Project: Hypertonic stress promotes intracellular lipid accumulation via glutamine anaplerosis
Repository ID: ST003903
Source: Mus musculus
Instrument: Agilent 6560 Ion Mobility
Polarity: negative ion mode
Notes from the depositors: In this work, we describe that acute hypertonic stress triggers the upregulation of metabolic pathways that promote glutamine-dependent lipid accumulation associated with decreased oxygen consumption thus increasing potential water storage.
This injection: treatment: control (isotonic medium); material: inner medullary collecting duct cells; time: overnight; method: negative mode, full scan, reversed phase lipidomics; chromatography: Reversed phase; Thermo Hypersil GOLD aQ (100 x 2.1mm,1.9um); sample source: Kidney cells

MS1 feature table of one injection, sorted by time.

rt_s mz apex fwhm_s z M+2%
900 963.0614 8.2e3 11 - -
900 973.0636 8.1e3 6 - -
900 977.0632 7.9e3 15 - -
901 936.6677 2.0e4 10 1 -
901 165.0399 1.4e4 6 - -
901 391.0062 1.4e4 61 - -
901 289.0072 1.2e4 29 - -
901 397.0113 1.2e4 59 - -
901 659.0353 1.1e4 57 - -
901 485.0183 1.1e4 51 - -
901 459.0173 1.1e4 48 - -
901 375.0056 1.0e4 37 - -
901 273.0087 1.0e4 23 - -
901 311.1689 1.0e4 14 - -
901 894.9434 9.6e3 12 - -
901 951.0611 9.5e3 20 - -
901 911.0575 9.4e3 49 - -
902 387.0133 1.2e4 49 - -
902 349.0066 1.2e4 49 - -
902 304.9962 1.2e4 8 - -
902 264.9955 1.1e4 13 - -
902 325.0026 1.1e4 18 - -
902 321.0065 1.1e4 20 - -
902 294.9997 1.1e4 27 - -
902 231.0036 1.1e4 28 - -
902 833.0524 1.1e4 15 - -
902 1044.9317 1.0e4 46 - -
902 327.0035 1.0e4 26 - -
902 303.0039 9.9e3 23 - -
902 209.0030 9.9e3 27 - -
902 257.0031 9.6e3 37 - -
902 292.9977 9.5e3 25 - -
902 315.0073 9.4e3 13 - -
902 781.0469 9.2e3 60 - -
902 305.0198 9.1e3 8 - -
902 267.0058 9.1e3 6 - -
902 266.9878 9.1e3 12 - -
902 909.0581 8.7e3 31 - -
902 913.0586 8.6e3 41 - -
903 381.0025 1.4e4 42 - -
903 483.0184 1.3e4 52 - -
903 329.0040 1.2e4 48 - -
903 254.9875 1.1e4 43 - -
903 263.0033 1.0e4 13 - -
903 790.7356 9.3e3 18 - -
903 180.9905 9.0e3 14 - -
904 770.6054 2.1e4 13 1 -
904 343.0043 1.1e4 31 - -
904 693.0385 1.1e4 55 - -
904 297.0022 1.1e4 24 - -
904 365.0103 1.1e4 34 - -
904 245.0022 1.0e4 24 - -
904 393.0093 9.3e3 37 - -
904 959.0593 7.7e3 6 - -
905 230.9875 1.2e4 32 - -
905 471.0165 1.1e4 51 - -
905 567.0260 1.0e4 49 - -
905 979.0631 8.3e3 19 - -
906 804.7503 1.6e4 45 - -
906 809.6067 1.2e4 9 1 -
906 353.0076 1.1e4 27 - -
907 1566.2365 1.9e4 8 1 49
908 1618.2719 1.8e4 7 1 62
908 676.6257 1.5e4 8 - -
908 607.5661 7.9e3 7 - -
909 624.5925 1.5e4 5 - -
909 677.6346 1.2e4 6 - -
910 954.6368 1.4e4 19 - -
910 889.8266 1.3e4 121 1 -
910 875.6725 1.2e4 15 - -
910 975.8572 7.7e3 15 - -
911 928.6265 2.2e4 15 1 -
911 1657.3162 2.2e4 10 1 64
911 1634.2888 1.9e4 10 1 44
911 1660.2895 1.2e4 9 1 67
911 692.6968 7.8e3 7 - -
912 609.5575 7.7e3 11 - -
913 874.6668 2.1e4 18 - -
914 728.6396 1.7e4 6 - -
914 812.6157 1.3e4 10 1 -
914 1579.2666 1.1e4 9 1 -
914 993.6483 8.6e3 13 - -
915 1647.3168 2.3e4 11 1 48
915 861.7883 1.9e4 27 - -
915 773.7377 1.8e4 21 1 -
915 884.6920 1.5e4 20 - -
915 786.6032 1.2e4 6 - -
915 817.7663 1.2e4 35 - -
915 914.6706 8.8e3 13 - -
915 431.0110 8.1e3 4 - -
916 771.6367 2.2e4 14 1 -
916 535.5451 1.3e4 25 - -
917 896.6738 7.6e3 13 - -
918 1164.7524 1.5e4 37 - -
918 1595.2771 1.3e4 9 1 -
918 1530.2146 9.0e3 4 1 -
918 731.5772 8.3e3 4 - -
919 850.6048 1.5e4 7 1 -
920 155.0712 9.8e3 31 - -
921 709.6101 1.8e4 9 1 -
